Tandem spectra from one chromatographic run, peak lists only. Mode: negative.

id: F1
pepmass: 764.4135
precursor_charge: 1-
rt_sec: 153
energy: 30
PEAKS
83.050 ... 639
174.959 ... 516
181.087 ... 999
301.217 ... 607
373.908 ... 435

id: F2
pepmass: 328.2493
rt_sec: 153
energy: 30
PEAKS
56.014 ... 373
59.014 ... 999
69.902 ... 406
87.009 ... 391

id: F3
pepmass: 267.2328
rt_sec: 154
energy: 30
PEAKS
101.083 ... 41
267.233 ... 999

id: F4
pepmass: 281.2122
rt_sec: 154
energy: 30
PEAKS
58.642 ... 209
76.309 ... 211
281.214 ... 999

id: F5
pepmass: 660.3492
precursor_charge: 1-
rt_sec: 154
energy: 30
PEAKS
141.017 ... 999
469.610 ... 130

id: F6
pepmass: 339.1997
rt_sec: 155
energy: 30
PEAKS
50.003 ... 74
59.014 ... 78
150.969 ... 66
191.211 ... 74
339.202 ... 999

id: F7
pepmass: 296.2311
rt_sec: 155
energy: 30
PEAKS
152.663 ... 209
296.232 ... 999

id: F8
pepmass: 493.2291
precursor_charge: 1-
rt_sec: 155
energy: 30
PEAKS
59.014 ... 999
262.790 ... 382
267.236 ... 477
268.239 ... 562
375.892 ... 357

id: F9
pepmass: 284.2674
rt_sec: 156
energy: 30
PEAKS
75.224 ... 82
85.506 ... 92
115.588 ... 94
284.267 ... 999

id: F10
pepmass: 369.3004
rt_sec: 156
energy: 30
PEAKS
59.014 ... 285
87.009 ... 219
369.304 ... 999

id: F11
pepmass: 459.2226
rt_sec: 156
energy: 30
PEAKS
59.014 ... 999
148.116 ... 371
240.905 ... 373
350.944 ... 396
459.229 ... 900

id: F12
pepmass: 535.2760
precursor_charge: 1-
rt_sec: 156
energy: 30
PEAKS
137.406 ... 999
175.848 ... 787
205.427 ... 825
212.753 ... 809
348.190 ... 801

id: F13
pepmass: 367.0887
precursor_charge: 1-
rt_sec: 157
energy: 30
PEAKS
52.677 ... 139
95.579 ... 154
199.122 ... 143
367.091 ... 999

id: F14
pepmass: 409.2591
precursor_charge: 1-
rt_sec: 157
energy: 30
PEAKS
54.886 ... 191
56.496 ... 226
59.014 ... 999
62.936 ... 231
65.365 ... 222
75.295 ... 221
84.177 ... 230
167.428 ... 230
268.633 ... 257
397.604 ... 220

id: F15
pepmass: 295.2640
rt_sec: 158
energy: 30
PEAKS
59.014 ... 138
195.139 ... 138
230.988 ... 148
251.238 ... 194
277.218 ... 229
295.266 ... 999

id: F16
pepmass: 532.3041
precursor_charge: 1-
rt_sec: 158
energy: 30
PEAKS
61.988 ... 999
77.951 ... 645
82.047 ... 603
96.972 ... 640
105.089 ... 746
105.990 ... 751
107.098 ... 696
113.151 ... 660
123.095 ... 776
126.847 ... 780
155.143 ... 717
159.000 ... 621
170.986 ... 632
174.836 ... 677
187.181 ... 736
205.888 ... 745
211.908 ... 820
240.064 ... 718
276.018 ... 883
281.252 ... 700
299.007 ... 660
302.986 ... 740
313.049 ... 649
347.103 ... 704
421.263 ... 845
443.063 ... 713
457.289 ... 711
487.040 ... 658
487.141 ... 680
492.024 ... 675
509.395 ... 665
515.535 ... 716
516.580 ... 689

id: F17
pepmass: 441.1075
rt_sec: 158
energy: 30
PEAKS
53.934 ... 150
59.014 ... 358
171.166 ... 188
396.298 ... 763
425.077 ... 999

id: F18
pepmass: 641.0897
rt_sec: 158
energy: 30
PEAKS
82.881 ... 370
94.997 ... 454
114.005 ... 379
173.025 ... 370
256.964 ... 336
284.974 ... 999
339.856 ... 316
366.409 ... 347
535.149 ... 363

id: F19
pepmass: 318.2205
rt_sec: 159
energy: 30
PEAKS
59.014 ... 999
123.961 ... 339
202.763 ... 343
235.974 ... 824

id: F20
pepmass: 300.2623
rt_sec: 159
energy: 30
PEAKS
59.014 ... 184
70.030 ... 70
112.974 ... 59
177.219 ... 55
300.263 ... 999

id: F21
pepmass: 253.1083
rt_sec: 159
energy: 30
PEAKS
66.888 ... 189
99.956 ... 206
209.153 ... 999

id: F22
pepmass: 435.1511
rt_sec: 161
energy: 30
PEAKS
59.014 ... 123
243.092 ... 60
309.190 ... 61
325.955 ... 70
379.251 ... 72
435.152 ... 999

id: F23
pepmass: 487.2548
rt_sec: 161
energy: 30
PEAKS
59.014 ... 999
69.016 ... 390
87.009 ... 527
90.041 ... 406
177.095 ... 450
453.296 ... 518
459.057 ... 379

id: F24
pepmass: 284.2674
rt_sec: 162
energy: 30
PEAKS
59.014 ... 119
79.900 ... 91
87.009 ... 123
142.181 ... 89
179.147 ... 95
284.267 ... 999

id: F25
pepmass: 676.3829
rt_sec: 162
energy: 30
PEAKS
115.040 ... 999
231.472 ... 125
279.233 ... 220
632.652 ... 114

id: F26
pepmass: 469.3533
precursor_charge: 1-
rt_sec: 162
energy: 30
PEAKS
59.014 ... 442
61.988 ... 295
267.235 ... 999
440.166 ... 211

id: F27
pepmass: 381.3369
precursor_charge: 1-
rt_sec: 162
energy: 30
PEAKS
72.068 ... 108
156.077 ... 106
217.004 ... 224
236.139 ... 116
299.261 ... 438
326.089 ... 105
381.340 ... 999

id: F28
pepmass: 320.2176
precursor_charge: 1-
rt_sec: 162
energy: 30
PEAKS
52.137 ... 752
59.014 ... 999
82.551 ... 970
123.879 ... 684
234.314 ... 683
259.955 ... 675

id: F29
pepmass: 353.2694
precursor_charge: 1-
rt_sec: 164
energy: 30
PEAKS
118.094 ... 341
189.127 ... 436
233.794 ... 409
353.267 ... 999

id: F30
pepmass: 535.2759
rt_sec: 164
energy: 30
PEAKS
59.014 ... 999
97.067 ... 652
126.127 ... 466
284.907 ... 542
319.661 ... 516
338.153 ... 523

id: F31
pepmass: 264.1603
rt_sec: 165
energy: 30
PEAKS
65.541 ... 139
72.725 ... 146
79.742 ... 154
212.091 ... 151
264.161 ... 999

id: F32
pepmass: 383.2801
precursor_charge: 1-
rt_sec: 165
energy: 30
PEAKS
71.039 ... 420
140.148 ... 458
383.277 ... 999

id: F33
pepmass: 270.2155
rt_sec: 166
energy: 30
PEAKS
147.700 ... 459
270.217 ... 999

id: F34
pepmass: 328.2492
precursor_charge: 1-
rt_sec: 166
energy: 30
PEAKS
53.928 ... 420
59.014 ... 999
137.999 ... 339

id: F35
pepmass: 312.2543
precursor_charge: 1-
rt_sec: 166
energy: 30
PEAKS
59.014 ... 717
70.030 ... 999
223.207 ... 711

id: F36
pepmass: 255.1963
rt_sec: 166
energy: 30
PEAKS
87.008 ... 88
255.196 ... 999

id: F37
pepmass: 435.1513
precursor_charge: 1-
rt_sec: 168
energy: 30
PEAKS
59.014 ... 269
110.872 ... 18
129.099 ... 17
227.047 ... 17
351.058 ... 25
386.143 ... 16
419.121 ... 53
435.152 ... 999

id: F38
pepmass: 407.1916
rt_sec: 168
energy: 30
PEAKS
457.515 ... 678
571.477 ... 681
573.009 ... 598
579.250 ... 605
689.063 ... 648
724.852 ... 687
788.683 ... 711
794.624 ... 663
795.120 ... 708
839.165 ... 639
863.407 ... 788
863.634 ... 647
990.093 ... 767
1089.891 ... 600
1123.446 ... 860
1147.393 ... 571
1233.787 ... 647
1309.497 ... 776
1377.238 ... 647
1383.601 ... 837
1445.336 ... 747
1471.875 ... 639
1492.714 ... 709
1686.775 ... 632
1722.244 ... 717
1851.209 ... 631
1855.184 ... 620
1864.783 ... 766
2809.345 ... 739
3517.852 ... 789
4035.229 ... 759
4121.674 ... 868
4667.541 ... 825
5067.025 ... 805
5242.962 ... 889
6433.720 ... 999

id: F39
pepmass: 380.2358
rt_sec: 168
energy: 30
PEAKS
59.014 ... 999
88.163 ... 32
93.766 ... 38
101.897 ... 30
145.484 ... 33
260.534 ... 30
311.280 ... 33

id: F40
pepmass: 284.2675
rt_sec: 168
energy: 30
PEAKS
59.014 ... 119
78.225 ... 96
117.616 ... 90
132.420 ... 92
163.323 ... 92
237.586 ... 88
284.267 ... 999

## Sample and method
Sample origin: Caenorhabditis elegans
Acquired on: Thermo Orbitrap ID-X Tribrid
Genotype: wild type
Material: whole worms (day 1 adults)
Time: day 1 adult
Method: negative mode lipidomics, C18
Medium: NGM plates with OP50, 51 mM NaCl
Run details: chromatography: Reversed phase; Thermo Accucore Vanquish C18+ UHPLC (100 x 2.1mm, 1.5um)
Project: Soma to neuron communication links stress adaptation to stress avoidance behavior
